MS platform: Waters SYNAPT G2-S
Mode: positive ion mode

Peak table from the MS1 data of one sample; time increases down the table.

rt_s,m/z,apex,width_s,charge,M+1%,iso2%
910,764.6548,2.2e3,16,-,-,-
915,746.2933,5.6e3,21,3,76,-
915,689.1958,4.6e3,16,-,-,-
915,705.1787,3.3e3,34,-,-,-
915,759.6369,2.4e3,21,-,-,-
918,298.1868,7.1e3,62,1,17,-
918,363.1153,5.1e3,17,-,-,-
918,747.1922,4.4e3,17,-,-,-
918,133.0975,3.8e3,21,-,-,-
918,688.9626,3.8e3,26,-,-,-
918,508.7572,3.4e3,24,-,-,-
918,205.1547,3.0e3,21,-,-,-
918,328.2093,2.7e3,12,-,-,-
918,580.3163,2.6e3,24,2,75,-
918,115.0869,2.4e3,26,-,-,-
918,543.1322,1.8e3,16,-,-,-
918,325.1607,1.6e3,16,-,-,-
918,128.0709,1.6e3,16,-,-,-
918,476.2739,1.5e3,21,-,-,-
918,747.4303,1.5e3,24,-,-,-
922,309.1651,5.7e3,21,-,-,-
922,225.1237,3.4e3,16,-,-,-
922,291.1546,3.0e3,21,-,-,-
922,273.1436,2.6e3,21,-,-,-
922,297.1434,1.5e3,29,-,-,-
922,221.1140,1.2e3,29,-,-,-
922,241.2360,8.8e2,46,-,-,-
927,162.1129,1.6e3,58,-,-,-
931,158.0926,3.8e3,25,-,-,-
931,551.2999,3.1e3,25,2,56,-
931,226.1443,6.0e2,37,-,-,-
931,445.2644,5.6e2,24,-,-,-
935,799.6289,8.9e2,29,-,-,-
935,487.5058,8.4e2,25,-,-,-
935,296.1704,7.9e2,17,-,-,-
935,401.2362,6.6e2,29,-,-,-
939,761.6011,1.7e3,25,-,-,-
939,799.6122,1.4e3,24,-,-,-
939,773.6029,1.3e3,20,-,-,-
939,825.6322,9.6e2,20,-,-,-
939,839.6290,8.6e2,53,-,-,-
939,835.6025,8.1e2,32,-,-,-
939,241.1049,7.2e2,29,-,-,-
939,778.6906,7.2e2,45,-,-,-
939,826.6876,5.5e2,32,-,-,-
939,771.6455,4.3e2,15,-,-,-
944,801.6332,4.9e3,20,1,60,-
944,813.6331,4.6e3,24,1,49,-
944,787.6175,4.2e3,15,1,37,-
944,839.6509,3.3e3,25,1,47,-
944,415.0356,3.2e3,204,-,-,-
944,775.6215,3.0e3,15,1,40,-
944,326.9652,2.4e3,81,-,-,-
944,780.7032,2.3e3,20,1,24,-
944,268.9785,1.8e3,53,-,-,-
944,792.7021,1.4e3,20,1,60,-
944,766.6882,1.4e3,29,-,-,-
944,832.7425,8.2e2,20,-,-,-
944,222.0854,6.7e2,53,-,-,-
944,328.9620,6.6e2,37,-,-,-
944,457.2702,5.7e2,49,-,-,-
944,747.5846,5.6e2,25,-,-,-
944,819.7208,5.4e2,24,-,-,-
947,827.6492,5.9e3,29,1,44,-
947,794.7198,4.4e3,20,1,42,-
947,266.9988,2.7e3,83,-,-,-
947,768.7036,2.5e3,25,1,53,-
947,283.0488,2.2e3,115,1,22,-
947,806.7169,2.1e3,29,1,57,-
947,509.4537,1.7e3,29,1,35,-
947,535.4671,1.6e3,34,-,-,-
947,521.4545,1.5e3,20,-,-,-
947,505.1052,1.3e3,152,-,-,-
947,495.4399,1.3e3,24,1,39,-
947,599.5000,1.3e3,24,-,-,-
947,763.2269,1.3e3,37,-,-,-
947,613.1886,1.2e3,29,-,-,-
947,775.6078,1.2e3,34,-,-,-
947,601.5135,1.2e3,44,-,-,-
947,813.6927,1.1e3,20,-,-,-
947,754.6891,1.1e3,20,-,-,-
947,788.6329,1.1e3,29,-,-,-
947,297.2169,9.9e2,46,-,-,-
947,445.1176,8.6e2,123,-,-,-
947,651.1408,7.1e2,45,-,-,-
947,832.7226,5.0e2,29,-,-,-
951,789.6329,5.5e3,37,1,64,24
951,820.7341,4.2e3,25,1,58,-
951,834.7520,3.8e3,29,1,49,-
951,503.1063,3.7e3,194,-,-,-
951,846.7429,1.9e3,24,1,68,-
951,223.0638,1.5e3,86,-,-,-
951,790.6471,1.5e3,41,-,-,-
951,179.0357,1.2e3,53,-,-,-
951,801.6870,9.7e2,32,-,-,-
951,825.6888,9.4e2,15,-,-,-
951,664.4647,9.1e2,46,-,-,-
951,209.0116,9.0e2,86,-,-,-
951,547.4691,8.2e2,29,-,-,-
951,773.6554,7.6e2,29,-,-,-
951,192.8883,6.5e2,37,-,-,-
951,265.0188,6.5e2,66,-,-,-
951,191.0007,6.0e2,57,-,-,-
951,818.7222,6.0e2,45,-,-,-
951,176.8755,4.9e2,49,-,-,-
951,835.5810,4.7e2,29,-,-,-
956,796.7350,7.0e3,29,1,54,15
956,848.7674,6.7e3,29,1,57,-
956,808.7351,5.2e3,29,1,48,-
956,537.4861,4.7e3,32,1,39,-
956,523.4705,4.3e3,29,1,32,-
956,549.4857,4.0e3,37,1,30,-
956,782.7191,3.5e3,29,1,36,-
956,603.5346,2.7e3,37,1,31,-
956,575.5025,2.4e3,32,1,34,-
956,846.7558,2.2e3,34,1,57,-
956,221.0845,2.2e3,180,-,-,-
956,783.7182,2.1e3,20,-,-,-
956,601.5194,1.5e3,22,1,45,-
956,827.7124,1.3e3,32,-,-,-
956,371.1005,1.2e3,66,-,-,-
956,801.7006,9.8e2,32,-,-,-
956,640.5837,9.8e2,45,-,-,-
956,489.0539,9.1e2,152,-,-,-
956,839.7105,7.1e2,15,-,-,-
956,833.7462,5.8e2,36,-,-,-
956,122.9812,5.2e2,33,-,-,-
959,810.7498,7.1e3,25,1,50,-
959,836.7666,4.8e3,25,1,63,-
959,563.5013,2.0e3,34,1,37,-
959,416.0371,1.5e3,62,-,-,-
959,668.6087,1.1e3,25,-,-,-
959,841.7189,1.0e3,32,-,-,-
959,550.4845,9.8e2,29,-,-,-
959,209.1665,9.6e2,62,-,-,-
959,535.4727,9.1e2,42,-,-,-
959,577.1243,7.8e2,180,-,-,-
959,313.2728,7.6e2,119,-,-,-
959,843.7327,6.4e2,20,-,-,-
959,297.0462,5.7e2,33,-,-,-
959,252.1960,5.4e2,41,-,-,-
964,551.5012,7.0e3,37,1,41,13
964,565.5174,2.6e3,33,1,36,-
964,797.7344,2.4e3,25,1,43,-
964,579.5316,2.0e3,45,1,51,-
964,663.4606,1.4e3,37,-,-,-
964,723.5133,1.0e3,74,-,-,-
964,369.3508,9.6e2,33,-,-,-
964,815.7090,8.9e2,25,-,-,-
964,752.2438,8.3e2,37,-,-,-
964,371.0646,7.4e2,103,-,-,-
964,844.7443,6.4e2,41,-,-,-
964,780.6950,5.9e2,29,-,-,-
964,694.6276,5.6e2,29,-,-,-
964,209.0304,4.4e2,33,-,-,-
968,577.5162,4.6e3,32,1,35,-
968,207.0326,4.1e3,90,-,-,-
968,838.7795,4.1e3,33,1,46,18
968,668.6163,1.9e3,127,1,39,-
968,604.5325,1.2e3,50,-,-,-
968,842.6784,9.7e2,20,-,-,-
968,324.9860,9.1e2,94,-,-,-
968,737.6315,8.3e2,61,-,-,-
968,429.2395,7.1e2,29,-,-,-
968,570.5975,6.3e2,29,-,-,-
968,327.9650,6.2e2,98,-,-,-
968,181.0336,6.0e2,49,-,-,-
968,563.0722,5.3e2,45,-,-,-
968,248.0587,4.0e2,49,-,-,-
972,838.7901,1.6e3,37,-,-,-
972,829.7211,1.4e3,37,1,55,-
972,605.5482,1.4e3,29,-,-,-
972,400.9841,1.2e3,139,-,-,-
972,417.0335,1.1e3,123,-,-,-
972,120.9827,8.0e2,66,-,-,-
972,786.5852,7.4e2,110,-,-,-
972,540.4446,6.5e2,136,-,-,-
972,227.2005,6.3e2,57,-,-,-
972,192.9804,5.8e2,66,-,-,-
972,759.5564,5.6e2,24,-,-,-
972,593.5439,4.9e2,32,-,-,-
972,311.2933,4.9e2,37,-,-,-
972,209.9144,4.8e2,29,-,-,-
976,504.1067,1.7e3,180,-,-,-
976,832.6981,1.3e3,49,-,-,-
976,696.6484,1.1e3,91,1,50,-
976,591.5304,8.9e2,32,-,-,-
976,841.6795,8.5e2,41,-,-,-
976,731.5314,6.7e2,119,-,-,-
976,774.6028,5.9e2,52,-,-,-
980,787.6012,1.6e3,127,1,62,-
980,579.5361,1.0e3,82,-,-,-
980,752.2249,1.0e3,57,-,-,-
980,208.0315,7.8e2,53,-,-,-
980,523.5945,7.3e2,44,-,-,-
980,838.2448,7.0e2,37,-,-,-
980,584.4718,6.4e2,189,-,-,-
980,181.1334,5.7e2,168,-,-,-
980,835.5874,5.6e2,155,-,-,-
980,211.1824,4.2e2,29,-,-,-
